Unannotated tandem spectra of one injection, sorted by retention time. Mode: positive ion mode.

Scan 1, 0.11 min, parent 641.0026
M/Z|rel_int
229.035|69
313.156|91
377.970|81
390.827|53
438.830|75
446.724|62
470.453|100
475.792|53
568.927|69
571.414|50
582.018|53
602.024|91
620.984|62

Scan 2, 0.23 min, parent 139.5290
M/Z|rel_int
93.042|4
93.074|4
95.040|5
95.058|9
101.017|3
110.009|4
118.029|5
119.013|21
121.035|42
121.063|13
122.021|4
122.042|7
122.063|14
123.053|100
128.019|23
132.027|8
134.034|5
135.999|5
136.019|5
136.953|7
137.027|15

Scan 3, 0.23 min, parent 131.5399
M/Z|rel_int
80.030|9
84.037|5
84.957|10
85.022|10
85.078|5
88.024|5
90.050|37
97.023|11
99.015|5
99.039|6
102.020|9
107.016|7
109.026|5
110.010|6
111.027|8
112.031|8
112.136|8
114.088|100
115.082|5
116.066|13
116.977|5
119.017|11
121.032|8
123.035|7
124.005|6
126.022|6
128.018|32
129.126|7

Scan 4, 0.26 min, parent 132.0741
M/Z|rel_int
84.956|4
86.051|4
86.090|16
87.100|7
88.023|6
90.053|21
111.016|4
114.085|11
115.074|4
116.065|6
121.035|6
125.003|4
132.075|100

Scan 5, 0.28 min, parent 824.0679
M/Z|rel_int
203.052|100
204.053|7
365.101|15
366.106|15
409.988|8
423.083|6
423.911|9
441.100|6
442.962|7
482.981|5
486.541|7
495.044|8
505.029|8
507.840|6
510.907|11
590.063|9
622.031|12
623.042|9
623.081|10
644.004|37
644.065|10
645.014|7
647.974|8
684.055|5
728.162|15
738.902|5
821.170|6
821.246|8

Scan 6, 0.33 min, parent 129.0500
M/Z|rel_int
84.039|28
100.084|5
101.057|6
105.059|8
111.076|6
117.955|8
119.948|6
129.051|100

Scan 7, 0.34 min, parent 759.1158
M/Z|rel_int
94.075|2
121.062|15
138.088|15
139.087|2
297.037|2
348.968|2
358.113|4
403.683|2
430.957|2
439.182|3
440.864|2
491.931|2
493.718|2
500.928|2
539.999|3
579.134|2
587.309|2
621.517|2
621.968|4
622.029|100
623.034|16
637.544|2
644.024|5
662.778|2

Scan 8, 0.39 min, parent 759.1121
M/Z|rel_int
121.060|13
138.089|15
622.028|100
623.026|9
624.027|3

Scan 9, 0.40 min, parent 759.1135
M/Z|rel_int
121.063|15
138.089|32
577.917|2
621.919|2
622.030|100
623.025|16
624.038|5

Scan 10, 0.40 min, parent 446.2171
M/Z|rel_int
86.093|22
132.099|100
133.103|25
151.057|7
220.013|5
226.089|7
242.067|7
251.122|6
304.082|7
306.085|4
311.113|5
318.102|6
324.161|5
326.884|5
327.012|7
329.085|5
333.073|8
335.045|7
337.105|10
338.079|5
357.038|5
386.249|4
399.084|6
415.010|7

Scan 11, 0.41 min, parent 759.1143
M/Z|rel_int
121.062|12
138.089|25
139.041|2
139.093|6
329.092|2
422.983|2
428.018|2
542.427|3
622.028|100
623.036|12

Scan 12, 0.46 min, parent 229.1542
M/Z|rel_int
125.058|6
126.096|4
130.998|5
131.963|6
142.089|4
148.973|4
149.186|4
155.029|5
163.941|5
184.111|7
184.950|8
197.011|6
199.969|5
211.005|6
211.079|5
219.009|4
225.023|4
229.155|100

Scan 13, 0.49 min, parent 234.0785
M/Z|rel_int
88.034|45
99.043|36
105.032|96
122.058|40
180.923|35
207.053|91
215.087|31
216.070|40
234.080|100

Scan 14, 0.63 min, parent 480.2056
M/Z|rel_int
166.087|100
199.040|6
204.971|10
207.043|5
329.817|6
337.059|6
337.093|14
338.901|6
346.947|6
359.019|9
361.037|5
361.941|6
380.467|10
384.154|10
388.014|6
423.940|7
447.170|9
449.870|11
451.972|8
452.046|8
457.043|7
462.137|9

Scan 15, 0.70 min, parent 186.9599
M/Z|rel_int
74.948|8
84.955|17
85.062|9
88.965|7
105.935|18
107.083|7
109.020|9
123.947|20
124.083|8
127.087|12
128.948|47
133.014|8
136.942|8
141.088|10
141.953|12
144.971|10
146.963|26
152.015|9
153.953|9
159.975|8
163.114|25
163.937|64
168.958|9
170.055|14
176.064|7
181.950|100
184.122|8
186.962|9

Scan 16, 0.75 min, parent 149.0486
M/Z|rel_int
84.955|41
105.032|100
121.054|43
134.042|45

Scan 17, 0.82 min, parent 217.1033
M/Z|rel_int
105.028|14
106.887|3
142.028|5
143.071|4
164.997|5
172.958|10
191.048|4
195.049|5
204.054|8
215.024|10
217.103|100

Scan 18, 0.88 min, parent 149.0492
M/Z|rel_int
88.011|47
105.030|100
132.001|40

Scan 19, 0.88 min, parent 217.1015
M/Z|rel_int
105.028|23
106.031|5
133.926|7
144.975|5
151.074|11
158.956|6
173.085|11
174.989|8
182.017|11
215.011|5
217.103|100

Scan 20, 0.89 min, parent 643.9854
M/Z|rel_int
315.122|65
337.021|43
337.149|59
353.112|57
421.443|100
464.891|57
472.026|81
525.512|43
557.393|62
579.989|49
583.033|43
602.035|73
622.028|57
641.004|81
641.498|49

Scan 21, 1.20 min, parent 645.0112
M/Z|rel_int
132.983|21
292.903|25
337.106|14
375.055|23
427.819|12
434.972|20
498.010|34
518.967|14
556.946|15
567.324|25
645.012|100

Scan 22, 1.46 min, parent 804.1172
M/Z|rel_int
183.099|100
184.100|13
185.098|2
221.099|3
337.089|3
353.973|5
461.997|3
517.929|4
567.771|3
593.074|3
598.871|3
621.609|3
629.759|2
637.904|3
644.007|14
652.799|3
657.862|3
699.341|4
726.984|2
753.603|3

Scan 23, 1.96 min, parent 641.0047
M/Z|rel_int
229.022|77
327.998|75
410.391|77
469.062|60
488.597|55
495.064|43
509.359|45
522.163|48
526.206|48
532.858|58
576.546|58
586.081|40
602.010|95
603.047|100

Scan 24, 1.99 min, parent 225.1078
M/Z|rel_int
105.032|9
111.112|4
182.966|6
190.095|8
193.078|7
209.157|5
225.109|100

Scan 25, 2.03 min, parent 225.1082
M/Z|rel_int
136.918|5
170.962|7
180.107|8
185.983|6
198.033|6
225.110|100

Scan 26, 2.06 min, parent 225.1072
M/Z|rel_int
105.031|5
139.976|8
163.074|8
163.946|8
225.107|100

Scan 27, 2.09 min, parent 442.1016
M/Z|rel_int
127.035|21
139.038|64
153.089|20
199.044|19
202.081|15
243.015|23
245.071|31
255.079|16
279.079|18
291.086|100
292.085|44
297.101|22
298.894|20
317.127|32
329.038|20
350.133|22
352.076|23
360.951|18
395.208|22
398.975|20
402.017|17
421.495|16
426.984|21
438.285|21

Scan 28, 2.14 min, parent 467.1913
M/Z|rel_int
144.065|9
155.069|8
183.032|6
225.987|6
229.041|5
233.081|7
248.915|9
269.160|6
270.886|6
282.095|6
283.048|8
327.015|8
339.039|7
368.965|5
375.891|5
391.083|6
397.050|10
409.868|8
423.003|7
423.130|7
432.128|5
432.513|10
447.260|6
464.161|7
464.775|8
465.085|8
465.211|9
467.190|100

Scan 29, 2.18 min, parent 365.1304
M/Z|rel_int
146.057|3
165.026|3
177.051|3
179.154|4
205.057|4
207.057|3
208.983|4
212.980|3
233.040|3
233.078|4
239.978|2
247.041|3
247.063|4
251.092|3
277.089|3
305.150|3
321.123|12
322.124|3
324.985|4
325.015|4
345.083|3
349.087|3
353.191|3
355.202|3
357.814|4
363.057|3
363.189|3
365.136|100

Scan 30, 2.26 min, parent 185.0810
M/Z|rel_int
117.974|5
125.059|15
127.090|7
140.043|4
145.097|5
145.922|4
153.050|10
154.024|7
154.055|14
155.068|6
160.975|6
163.937|4
169.045|7
170.047|7
182.989|9
185.077|100

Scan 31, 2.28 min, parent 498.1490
M/Z|rel_int
133.046|18
185.078|100
186.083|24
197.079|12
206.055|8
209.079|30
226.089|9
227.088|21
251.099|6
259.061|11
259.749|7
268.074|20
281.104|25
282.101|6
283.044|6
314.066|7
317.085|11
317.131|17
319.043|8
329.122|9
337.068|11
337.105|14
347.134|9
351.093|8
385.109|8
406.119|10
432.135|8
498.145|89

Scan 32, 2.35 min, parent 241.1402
M/Z|rel_int
113.057|7
125.051|8
126.088|8
133.098|8
135.080|8
141.022|11
143.047|8
149.130|8
164.075|8
177.090|8
184.967|7
194.133|10
200.111|6
205.038|7
219.147|10
230.080|8
241.141|100

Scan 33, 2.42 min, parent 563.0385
M/Z|rel_int
105.030|2
156.013|3
163.072|4
173.125|2
209.184|3
241.095|3
271.033|10
284.159|2
293.013|100
294.011|14
295.007|18
295.099|2
295.160|3
311.025|6
320.077|3
326.989|4
334.042|3
337.107|4
338.106|4
363.026|3
391.079|4
425.509|3
495.100|3
511.128|3
519.074|4
529.119|2
560.166|3
561.202|4

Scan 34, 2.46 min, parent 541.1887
M/Z|rel_int
179.083|9
235.086|9
273.011|10
274.029|11
281.139|20
297.103|11
299.174|9
329.081|10
337.114|15
343.095|10
343.184|9
366.945|9
373.713|10
377.065|9
410.093|11
422.243|16
428.055|9
438.047|12
440.132|9
446.823|10
460.469|9
462.308|13
477.513|9
493.125|10
530.545|10
536.908|9
539.183|24
541.194|100

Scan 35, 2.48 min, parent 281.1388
M/Z|rel_int
86.098|67
89.050|100
105.031|40
114.065|58
123.040|37
139.048|40
139.071|60
177.084|74
182.987|56
198.088|74
201.054|88
211.092|60
212.912|53
221.115|47
265.136|100
272.874|40
279.127|47

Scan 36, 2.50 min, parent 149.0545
M/Z|rel_int
105.027|8
106.024|7
121.020|12
131.086|6
149.058|100

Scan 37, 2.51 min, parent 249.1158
M/Z|rel_int
133.099|6
154.996|7
161.092|5
170.066|6
187.109|6
189.084|5
205.085|9
226.106|8
227.100|7
228.071|8
229.083|8
232.073|5
241.031|5
245.108|6
249.117|100

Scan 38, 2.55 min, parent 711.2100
M/Z|rel_int
215.064|8
255.049|6
255.086|9
281.145|7
283.066|7
302.121|7
315.072|10
337.102|9
352.079|8
397.145|7
407.664|10
448.798|9
456.124|8
488.102|7
489.961|6
503.057|6
505.548|9
535.142|9
549.913|8
587.786|6
619.065|7
629.378|8
635.180|6
643.147|11
665.354|7
678.898|8
706.598|11
711.211|100

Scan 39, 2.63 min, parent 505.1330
M/Z|rel_int
109.100|4
125.055|4
133.105|7
163.145|4
181.046|4
183.052|5
191.139|10
199.114|4
203.076|6
207.132|5
209.153|36
227.163|4
237.117|7
265.145|5
267.158|6
275.077|6
289.137|4
295.161|6
296.089|4
303.112|5
305.077|6
337.110|9
347.187|6
387.110|5
417.060|4
470.322|6
503.301|5
505.132|100

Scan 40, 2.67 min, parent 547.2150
M/Z|rel_int
137.058|5
138.029|6
143.032|6
165.060|6
179.109|5
181.047|5
195.105|5
213.077|5
233.014|5
233.051|5
260.009|5
266.145|8
272.076|5
277.183|7
291.113|6
309.048|5
320.087|8
323.143|5
335.099|5
337.102|100
338.105|25
339.113|5
343.994|8
431.179|6
504.145|5
534.539|7
545.195|20
547.212|91

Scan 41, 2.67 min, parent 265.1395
M/Z|rel_int
139.073|9
182.113|8
182.958|9
183.101|9
190.056|7
190.994|6
204.081|11
215.015|8
221.104|6
230.031|11
238.919|9
245.096|9
247.068|7
247.128|9
249.109|20
255.082|7
259.080|6
260.714|6
265.143|100

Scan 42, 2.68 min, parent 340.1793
M/Z|rel_int
143.102|4
163.021|3
163.078|11
177.085|4
181.049|12
184.946|4
193.158|4
217.079|6
217.157|4
243.092|5
259.083|6
265.082|4
267.044|4
273.097|4
275.063|7
294.981|5
297.213|4
311.716|4
316.668|5
322.213|4
332.135|4
332.241|4
337.670|4
338.109|54
338.146|7
338.178|4
338.201|7
340.178|100

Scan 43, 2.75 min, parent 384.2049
M/Z|rel_int
89.062|2
112.988|2
204.106|2
210.120|2
215.148|3
223.137|2
231.067|2
234.027|2
239.126|2
253.118|2
260.091|2
271.082|2
296.043|2
296.207|2
311.234|2
315.142|2
325.276|3
332.027|2
340.947|2
347.158|2
350.144|2
356.901|2
357.209|2
381.697|6
382.191|6
382.239|2
382.699|2
384.205|100

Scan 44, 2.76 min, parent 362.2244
M/Z|rel_int
85.100|40
124.080|100
131.015|45
133.082|40
138.063|55
142.087|45
143.093|60
148.069|56
155.099|40
164.076|56
167.064|44
173.130|62
177.110|78
181.050|38
181.100|40
185.047|47
191.064|51
199.122|65
213.156|60
262.162|67
267.098|56
271.096|56
272.087|49
289.064|53
289.148|40
307.151|47
343.706|65
360.185|40

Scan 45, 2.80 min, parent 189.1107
M/Z|rel_int
97.098|11
107.081|16
121.966|6
125.057|9
125.096|50
144.105|7
153.087|5
171.101|44
172.028|6
187.035|6
189.109|100

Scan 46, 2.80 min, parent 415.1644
M/Z|rel_int
87.042|4
89.055|7
90.063|5
102.063|4
129.097|5
133.087|8
144.078|8
155.095|8
177.112|7
188.106|9
209.047|14
210.117|4
221.136|8
222.141|5
227.058|31
228.061|6
245.068|48
254.142|7
263.081|75
264.082|9
281.088|5
313.271|4
339.104|5
354.670|4
364.205|5
376.135|5
413.202|20
415.164|100

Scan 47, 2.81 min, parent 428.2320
M/Z|rel_int
144.075|5
165.110|4
184.124|3
188.082|3
203.061|3
216.078|3
221.114|2
231.109|3
232.050|2
232.076|5
239.119|2
244.190|3
245.124|3
261.046|3
326.196|2
338.203|2
365.146|2
369.664|3
370.977|2
381.171|2
406.837|3
417.237|3
417.755|4
425.211|2
425.695|3
426.116|2
426.155|2
428.231|100

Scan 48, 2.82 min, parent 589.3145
M/Z|rel_int
83.046|9
133.084|17
137.059|8
218.104|7
221.126|11
232.027|12
233.079|7
287.159|8
298.094|12
309.167|7
358.087|8
375.056|12
407.070|9
428.183|7
429.052|9
429.696|8
459.101|8
460.145|9
473.565|8
493.103|7
498.598|10
509.218|7
578.340|9
586.306|28
586.411|7
586.806|12
587.308|11
589.313|100

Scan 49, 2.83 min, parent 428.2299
M/Z|rel_int
89.052|18
102.062|17
107.069|8
111.070|9
124.079|13
133.083|70
155.096|28
177.112|57
206.992|9
211.002|9
229.153|8
245.153|8
257.070|8
265.169|16
292.198|8
309.186|10
328.072|8
370.214|9
387.051|10
401.096|9
403.250|13
425.230|8
425.723|10
426.103|9
426.143|9
426.177|10
426.225|9
428.234|100

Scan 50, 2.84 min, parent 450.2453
M/Z|rel_int
133.084|3
144.074|3
166.092|2
177.112|2
188.106|1
205.147|1
210.114|1
252.133|1
254.143|3
273.110|2
274.995|1
276.154|1
278.106|1
300.900|2
341.099|1
349.692|1
384.737|1
403.144|1
408.246|1
417.249|1
431.063|2
437.236|1
440.248|2
447.230|4
447.728|4
448.292|1
448.714|1
450.243|100

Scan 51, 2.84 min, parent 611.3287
M/Z|rel_int
157.086|5
173.071|5
219.137|4
249.022|7
295.130|4
297.175|5
332.176|5
334.861|5
335.189|5
337.109|7
365.134|6
369.172|4
393.213|4
394.184|5
399.711|5
443.083|6
477.860|5
485.009|6
577.085|4
592.134|5
595.259|5
601.664|6
608.302|11
608.829|11
609.199|7
609.320|11
609.820|4
611.326|100

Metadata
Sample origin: Homo sapiens
MS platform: maXis
Material: feces
Clinical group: healthy
Data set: DrugMetabolism
